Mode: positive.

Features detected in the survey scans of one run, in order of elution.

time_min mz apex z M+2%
16.28 638.651 5.5e1 - -
16.28 562.531 4.4e1 - -
16.28 663.661 3.7e1 - -
16.28 689.672 2.1e1 - -
16.28 523.505 2.0e1 - -
16.29 524.514 5.0e1 - -
16.29 581.581 4.7e1 - -
16.29 678.693 4.4e1 - -
16.29 666.670 4.3e1 - -
16.29 184.985 3.5e1 - -
16.29 656.605 3.4e1 - -
16.29 710.676 2.4e1 - -
16.30 623.618 4.5e1 - -
16.30 658.614 4.4e1 - -
16.30 586.529 2.9e1 - -
16.30 496.326 2.7e1 - -
16.30 684.631 2.7e1 - -
16.30 969.663 2.3e1 - -
16.30 927.253 2.0e1 - -
16.30 136.023 1.9e1 - -
16.30 585.510 1.8e1 - -
16.30 596.611 6.7e1 - -
16.30 602.556 5.0e1 - -
16.30 674.659 5.0e1 - -
16.30 608.290 4.8e1 - -
16.30 579.560 4.5e1 - -
16.30 553.551 3.9e1 - -
16.30 716.711 3.4e1 - -
16.30 547.498 2.9e1 - -
16.30 705.692 2.8e1 - -
16.30 182.193 2.3e1 - -
16.30 711.657 1.9e1 - -
16.30 111.520 1.9e1 - -
16.31 568.583 7.3e1 - -
16.31 662.655 6.3e1 - -
16.31 538.529 5.9e1 - -
16.31 536.518 5.0e1 - -
16.31 526.534 4.2e1 - -
16.31 606.288 4.1e1 - -
16.31 577.546 4.0e1 - -
